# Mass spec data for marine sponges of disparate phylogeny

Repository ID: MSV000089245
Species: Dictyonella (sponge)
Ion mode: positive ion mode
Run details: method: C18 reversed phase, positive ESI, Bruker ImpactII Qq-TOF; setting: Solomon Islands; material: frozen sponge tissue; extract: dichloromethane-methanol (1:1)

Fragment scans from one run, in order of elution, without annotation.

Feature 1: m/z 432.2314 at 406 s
       M/Z     height
   79.0542          4
   91.0541          4
   93.0698          4
  128.0392          6
  129.0475         10
  141.0475          4
  153.0478         10
  202.0638         13
  432.2307        100

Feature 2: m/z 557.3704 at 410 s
       M/Z     height
  172.1116          9
  186.1269         11
  190.1435         35
  191.1468          4
  212.1296          8
  227.1540        100
  228.1571         16
  368.2334          7
  557.3696         38

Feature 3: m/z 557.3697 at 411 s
       M/Z     height
  172.1116          9
  186.1272         10
  190.1432         32
  212.1300          7
  227.1538        100
  228.1573         15
  368.2325          7
  557.3695         33

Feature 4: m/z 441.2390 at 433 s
       M/Z     height
  277.0810        100
  278.0841         14
  441.2371         65

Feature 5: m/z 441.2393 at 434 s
       M/Z     height
  277.0815        100
  278.0847         13
  441.2380         66

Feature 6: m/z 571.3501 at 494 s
       M/Z     height
  120.0812          4
  188.1069        100
  189.1083         13
  216.1020          3
  259.1441         22
  260.1480          3
  372.2282          8
  400.2231         80
  401.2265         18
  571.3488          4

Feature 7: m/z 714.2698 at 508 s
       M/Z     height
  147.0434         42
  179.1430         14
  202.0971        100
  216.1119         19
  222.1847         44
  237.0017         22
  238.9984         24
  414.2257         52
  415.2296         15
  553.1788         56
  554.1694         18
  695.2442         46
  696.2448         23
  697.2416         52
  698.2429         19

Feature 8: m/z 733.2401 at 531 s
       M/Z     height
  199.0863          4
  221.0679         11
  251.0182          3
  253.0145          4
  290.1722         15
  291.1746          3
  567.1932         19
  568.1940          7
  569.1913         16
  570.1913          5
  731.2402         91
  733.2381        100

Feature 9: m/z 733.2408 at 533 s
       M/Z     height
  199.0860          3
  221.0679          7
  253.0155          4
  290.1722         13
  567.1932         14
  568.1942          4
  569.1916         15
  570.1931          5
  731.2397         90
  733.2385        100

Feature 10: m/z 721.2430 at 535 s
       M/Z     height
  140.1065          7
  147.0433         21
  171.0907         16
  179.1428         12
  180.1373         12
  216.1123         75
  222.1848         22
  250.1792          5
  251.0170         55
  296.0387         30
  380.1600         25
  414.2265          7
  557.3113          9
  629.3331          8
  692.2305          5
  709.2573        100
  710.2595         19
  721.2424          6

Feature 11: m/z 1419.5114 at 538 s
       M/Z     height
  216.1129         19
  251.0179          6
  253.0159          5
  296.0390         31
  297.0420          4
  298.0370         29
  386.2322          4
  414.2271         21
  415.2311          5
  629.3334         40
  630.3361         15
  692.2328          8
  694.2319          8
  709.2590         97
  710.2618         40
  711.2578        100
  712.2602         36
  713.2642          7

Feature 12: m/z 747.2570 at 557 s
       M/Z     height
  184.0722          4
  221.0689          8
  251.0177          4
  253.0155          4
  304.1876         15
  581.2090         12
  582.2112          5
  583.2069         13
  584.2089          5
  745.2564         90
  747.2551        100
